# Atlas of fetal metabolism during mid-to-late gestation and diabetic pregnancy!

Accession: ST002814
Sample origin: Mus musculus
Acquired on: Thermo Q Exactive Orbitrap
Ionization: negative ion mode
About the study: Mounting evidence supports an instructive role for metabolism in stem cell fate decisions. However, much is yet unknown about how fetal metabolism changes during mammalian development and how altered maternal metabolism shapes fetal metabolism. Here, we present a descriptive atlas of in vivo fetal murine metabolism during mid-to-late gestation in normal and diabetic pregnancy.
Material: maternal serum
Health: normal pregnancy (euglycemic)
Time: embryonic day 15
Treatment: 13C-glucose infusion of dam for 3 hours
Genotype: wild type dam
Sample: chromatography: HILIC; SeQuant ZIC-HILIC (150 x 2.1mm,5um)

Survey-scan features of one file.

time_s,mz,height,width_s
999,189.9310,8.3e4,36
999,282.9022,8.0e4,33
999,224.9206,7.2e4,30
999,182.9461,5.1e4,30
1002,266.9127,4.5e5,26
1002,344.8606,3.7e5,23
1002,472.8313,2.8e5,16
1002,116.9240,2.7e5,36
1002,182.9547,1.9e5,26
1002,676.6902,1.9e5,13
1002,490.7784,1.8e5,16
1002,654.7076,1.5e5,13
1002,610.7178,1.5e5,13
1002,309.8714,1.5e5,23
1002,379.8319,1.5e5,13
1002,375.8428,1.4e5,20
1002,163.9353,1.3e5,30
1002,390.8480,1.3e5,20
1002,572.7238,1.2e5,16
1002,534.7678,1.2e5,13
1002,220.7975,1.1e5,26
1002,412.8302,1.0e5,20
1002,798.6285,9.4e4,13
1002,203.9279,9.1e4,20
1002,220.9433,4.8e4,23
1005,570.7253,4.5e5,20
1005,504.7539,4.0e5,20
1005,244.9303,3.7e5,33
1005,269.8791,3.6e5,23
1005,116.9710,3.2e5,33
1005,488.8060,2.8e5,23
1005,204.9422,2.6e5,30
1005,138.9567,2.5e5,26
1005,116.9535,2.4e5,13
1005,586.6993,2.4e5,23
1005,366.8674,2.1e5,26
1005,550.7421,1.7e5,20
1005,510.7874,1.6e5,16
1005,428.8035,1.6e5,23
1005,194.9064,1.4e5,23
1005,692.6632,1.3e5,20
1005,181.9459,1.3e5,30
1005,72.9611,1.3e5,20
1005,220.8770,1.2e5,20
1005,632.7256,1.1e5,16
1005,72.9745,1.1e5,33
1005,626.6912,1.0e5,17
1005,506.7518,1.0e5,17
1005,224.8822,1.0e5,20
1005,708.6369,1.0e5,23
1005,240.8946,9.9e4,23
1005,180.9505,9.5e4,33
1005,180.9307,9.2e4,23
1005,285.8739,8.9e4,17
1005,391.8170,8.7e4,20
1005,456.7747,8.6e4,17
1005,138.9471,7.8e4,23
1005,814.6010,7.6e4,33
1005,610.7434,7.5e4,17
1005,672.6803,6.6e4,23
1005,457.7740,6.0e4,30
1005,198.8293,6.0e4,23
1005,119.0001,5.8e4,23
1005,199.9565,5.5e4,13
1005,487.7750,4.8e4,17
1009,360.7959,4.4e5,20
1009,382.8421,3.8e5,23
1009,564.7173,3.7e5,20
1009,338.8138,3.7e5,17
1009,504.7799,3.2e5,20
1009,400.7880,3.1e5,17
1009,458.7540,3.0e5,17
1009,138.9837,2.9e5,20
1009,115.9740,2.9e5,30
1009,436.7717,2.8e5,17
1009,360.8346,2.8e5,20
1009,138.9216,2.8e5,23
1009,422.7959,2.7e5,17
1009,204.9887,2.7e5,26
1009,414.7641,2.6e5,20
1009,203.9070,2.5e5,23
1009,218.9127,2.4e5,23
1009,482.7334,2.4e5,17
1009,285.8529,2.3e5,23
1009,300.8583,2.3e5,20
1009,520.7533,2.3e5,17
1009,526.7615,2.2e5,20
1009,177.9300,2.0e5,23
1009,138.9345,1.9e5,26
1009,444.7777,1.9e5,17
1009,141.9720,1.9e5,30
1009,520.7274,1.9e5,17
1009,242.8939,1.8e5,23
1009,138.9455,1.7e5,23
1009,262.9027,1.7e5,26
1009,542.7355,1.6e5,17
1009,138.9447,1.5e5,26
1009,294.8244,1.5e5,20
1009,566.7158,1.5e5,17
1009,98.9470,1.5e5,23
1009,602.6728,1.5e5,20
1009,204.9198,1.4e5,23
1009,72.9848,1.4e5,26
1009,376.8083,1.4e5,17
1009,182.9957,1.4e5,26
1009,588.6976,1.2e5,17
1009,648.6992,1.2e5,20
1009,256.8687,1.1e5,20
1009,558.7091,1.1e5,10
1009,664.6732,1.1e5,13
1009,416.7622,1.1e5,17
1009,670.6815,1.0e5,20
1009,240.8561,1.0e5,20
1009,626.7177,1.0e5,17
1009,460.7517,9.9e4,16
1009,325.8449,9.8e4,17
1009,604.7355,9.8e4,17
1009,506.7779,9.4e4,17
1009,384.8402,9.3e4,23
1009,438.7697,9.1e4,16
1009,522.7266,8.8e4,17
1009,159.9638,8.3e4,26
1009,204.9521,7.8e4,20
1009,280.8488,7.5e4,17
1009,642.6917,7.2e4,13
1009,174.9226,6.9e4,20
1009,245.0077,6.7e4,30
1009,138.9290,6.7e4,20
1009,830.5745,6.6e4,20
1009,100.9631,6.2e4,23
1009,544.7341,5.7e4,13
1009,490.8041,5.3e4,23
1009,792.6195,4.9e4,23
1009,936.5387,4.2e4,33
1012,116.9727,3.8e5,16
1012,116.9441,3.5e5,26
1012,116.9253,2.9e5,23
1012,138.9590,2.5e5,16
1012,116.9538,2.4e5,26
1012,398.8160,2.2e5,20
1012,116.9545,2.0e5,23
1012,374.7719,2.0e5,20
1012,138.8976,1.8e5,30
1012,220.9243,1.7e5,16
1012,580.6915,1.6e5,20
1012,97.9822,1.5e5,33
1012,182.9373,1.4e5,39
1012,204.8364,1.2e5,30
1012,116.9405,1.2e5,23
1012,204.9918,1.2e5,33
1012,160.9694,1.1e5,23
1012,216.9297,1.1e5,53
1012,686.6551,1.1e5,17
1012,116.9662,9.1e4,23
1012,182.8662,9.0e4,30
1012,376.7698,6.6e4,13
1012,536.7010,6.0e4,13
1012,154.9344,6.0e4,16
1012,198.8944,5.4e4,16
1012,204.8725,5.4e4,23
1012,163.9541,4.8e4,30
1015,159.0049,8.2e4,26
1019,116.9923,2.4e5,33
1019,146.9847,2.3e5,39
1019,106.9922,1.7e5,33
1019,125.0027,1.2e5,30
1019,161.0029,8.7e4,36
1019,72.9515,8.5e4,33
1019,160.8930,8.2e4,30
1019,194.9477,5.7e4,47
1019,138.9166,4.7e4,13
1019,202.9167,3.3e4,69
1022,212.9567,1.1e5,39
1025,188.8695,2.3e4,23
1029,183.0283,1.3e5,157
1029,182.9557,1.1e5,23
1029,100.9886,3.8e4,40
1029,146.9781,3.5e4,44
1032,479.7877,2.6e4,69
1032,456.8584,1.8e4,38
1035,182.9712,8.9e4,111
1035,138.9238,4.9e4,17
1035,122.9525,4.7e4,30
1035,266.0096,2.4e4,73
1035,669.7012,2.4e4,48
1035,784.6521,2.0e4,34
1038,509.7561,3.3e4,69
1038,716.6804,2.8e4,70
1038,906.5903,2.7e4,70
1038,800.6256,2.5e4,63
1038,596.7425,2.5e4,60
1038,718.6809,2.5e4,55
1038,622.7594,2.4e4,59
1038,105.0363,2.0e4,334
1038,721.6839,1.9e4,59
1042,872.6455,4.7e4,34
1042,607.7336,4.0e4,38
1042,628.7678,3.2e4,41
1042,678.6884,2.6e4,70
1045,440.8009,1.2e5,76
1045,644.7416,7.5e4,44
1045,888.6184,6.3e4,44
1045,766.6800,5.7e4,44
1045,485.7958,5.4e4,41
1045,652.7287,3.6e4,24
1045,178.9741,3.5e4,341
1045,750.7066,3.3e4,31
1045,477.8087,2.9e4,28
1045,591.7596,2.5e4,24
1045,729.6707,2.4e4,38
1045,702.7061,2.2e4,24
1049,424.8272,1.3e5,38
1049,578.7707,5.8e4,123
1049,355.8714,4.0e4,31
1049,408.8531,3.7e4,28
1049,599.7464,3.7e4,31
1049,668.7022,3.2e4,38
1049,856.6713,3.0e4,24
1049,375.8671,3.0e4,31
1049,994.5828,2.8e4,42
1049,616.7193,2.3e4,53
1049,506.8295,2.2e4,24
1049,540.7777,1.9e4,223
1052,782.6539,6.9e4,77
1052,501.7699,4.5e4,80
1052,383.8545,4.3e4,31
1052,391.8415,4.0e4,113
1052,182.9449,3.2e4,42
1052,615.7203,3.0e4,55
1052,100.9980,2.8e4,48
1052,700.7067,2.4e4,70
1052,713.6980,2.1e4,21
1052,631.6942,1.5e4,28
1056,371.8452,9.4e4,91
1056,493.7830,5.9e4,80
1056,116.9545,5.1e4,39
1056,638.7340,4.1e4,101
1056,623.7071,2.9e4,59
1056,978.6079,2.5e4,24
1056,487.7750,2.0e4,42
1056,380.8317,2.0e4,71
1059,182.9797,4.0e4,21
1059,399.8284,3.1e4,66
1059,816.5996,2.1e4,35
1059,428.8039,1.9e4,61
1059,444.7779,1.8e4,42
1059,656.7071,1.3e4,21
1063,684.6760,2.6e4,46
1063,471.8009,2.2e4,80
1063,588.6978,2.1e4,35
1063,421.8234,2.0e4,96
1063,566.7157,1.9e4,39
1063,117.9532,1.9e4,32
1063,673.6846,1.7e4,35
1063,521.7790,1.5e4,39
1063,465.7622,1.5e4,28
1066,482.7339,1.9e4,39
1066,138.9688,1.6e4,39
1070,694.6619,2.3e4,42
1070,830.5753,2.2e4,42
1070,602.6729,1.9e4,28
1070,580.6915,1.7e4,21
1070,754.6631,1.6e4,21
1070,458.7538,1.5e4,25
1070,292.8266,1.5e4,25
1070,395.8060,1.5e4,32
1070,121.0643,1.3e4,28
1073,116.9449,8.7e4,58
1073,776.6452,2.5e4,50
1073,520.7274,2.4e4,39
1073,116.9752,2.2e4,60
1073,360.7959,1.9e4,53
1073,952.5123,1.8e4,28
1073,732.6545,1.7e4,39
1077,94.9686,2.4e4,40
1077,582.7326,1.6e4,54
1077,406.8222,1.5e4,39
1077,672.6809,1.4e4,25
1080,486.7844,2.3e4,93
1080,232.9042,1.6e4,46
1080,143.0332,1.6e4,78
1084,182.8993,7.1e4,18
1084,116.9452,3.9e4,43
1084,298.8757,2.4e4,129
1084,112.0389,1.6e4,72
1084,784.6525,1.4e4,40
1087,702.7069,1.4e4,32
1087,405.8307,1.2e4,36
1087,324.8550,1.2e4,54
1095,182.9544,9.8e4,175
1095,438.8165,2.3e4,72
1095,446.8059,1.7e4,133
1095,586.7456,1.5e4,97
1095,688.6967,1.5e4,64
1095,545.7677,1.4e4,39
1098,182.9352,1.1e5,57
1098,182.9875,1.0e5,25
1098,364.8470,2.7e4,107
1098,537.7796,1.5e4,36
1098,397.8445,1.5e4,79
1102,449.8085,2.1e4,86
1102,456.7990,1.3e4,39
1102,580.7678,1.2e4,40
1105,116.9270,5.5e4,61
1105,566.7583,2.3e4,100
1105,367.8459,1.7e4,107
1105,489.7836,1.4e4,25
1109,441.8213,1.8e4,129
1109,482.7756,1.6e4,114
1109,978.6071,1.2e4,47
1113,281.2476,1.6e4,50
1113,192.0216,1.6e4,140
1113,230.9850,1.4e4,94
1113,448.8122,1.4e4,153
1113,86.0232,1.3e4,40
1116,473.8097,1.8e4,139
1116,221.1810,1.5e4,115
1116,588.7390,1.4e4,86
1123,182.8962,9.5e4,47
1123,672.7220,1.8e4,108
1123,423.8296,1.6e4,76
1123,118.0075,1.5e4,133
1123,492.7871,1.5e4,90
1127,182.9560,8.7e4,107
1127,184.8921,3.0e4,86
1127,469.8221,1.3e4,47
1131,184.9514,2.8e4,168
1134,466.8015,2.6e4,189
1134,387.8429,2.1e4,164
1134,128.0701,1.3e4,97
1138,470.8108,3.3e4,235
1138,308.8812,2.5e4,206
1138,480.7834,1.6e4,104
1141,498.7937,2.7e4,160
1141,95.0029,2.0e4,153
1149,212.9568,1.6e4,200
1156,322.8942,2.3e4,174
1156,346.8525,1.7e4,160
1156,325.1831,1.5e4,150
1156,85.0028,1.3e4,68
1156,414.8447,1.3e4,107
1159,182.8983,1.0e5,39
1159,348.8734,4.9e4,203
1159,442.8278,2.7e4,181
1159,465.8060,2.3e4,164
1159,572.7650,2.0e4,178
1159,165.0393,1.8e4,119
1159,398.8352,1.4e4,100
1163,182.9876,1.1e5,61
1163,184.8941,3.1e4,39
1163,445.8095,2.2e4,160
1163,384.8409,2.2e4,96
1163,270.8921,1.4e4,86
1163,174.9165,1.4e4,83
1163,193.1066,1.3e4,143
1163,678.7289,1.3e4,75
1163,159.0649,1.3e4,135
1166,464.8082,3.3e4,171
1166,182.9790,3.3e4,47
1166,386.8454,2.0e4,167
1166,426.8315,1.8e4,139
1166,453.7969,1.7e4,79
1170,94.9689,2.1e4,100
1170,146.9645,1.8e4,121
1170,392.8301,1.8e4,57
1170,407.8390,1.8e4,156
1170,78.9575,1.6e4,100
1174,183.0290,9.3e4,14
1174,280.8813,2.1e4,171
1174,342.8709,2.0e4,163
1174,564.7657,1.6e4,118
1177,382.8607,3.5e4,157
1177,94.9818,1.7e4,104
1177,314.8850,1.5e4,72
1177,320.8897,1.2e4,57
1181,343.8678,1.9e4,132
1181,430.8309,1.7e4,153
1184,116.9269,5.8e4,103
1192,604.7586,1.3e4,82
1195,183.0273,1.0e5,47
1195,570.7716,2.1e4,182
1195,548.7904,2.1e4,164
1195,576.7745,1.5e4,86
1199,234.9437,4.8e4,156
1199,300.9155,4.2e4,132
1199,336.8670,1.8e4,100
1199,479.8140,1.7e4,88
1199,509.7818,1.4e4,79
1199,226.9355,1.3e4,50
1199,113.0341,1.2e4,75
1202,200.9560,1.4e5,164
1202,266.9282,1.2e5,146
1202,182.9905,1.2e5,39
1202,184.9866,4.0e4,151
1202,448.8336,3.5e4,132
1202,457.8187,2.6e4,131
1202,396.8490,2.5e4,103
1202,426.8531,2.4e4,114
1202,456.8572,2.4e4,110
1202,490.8044,2.3e4,150
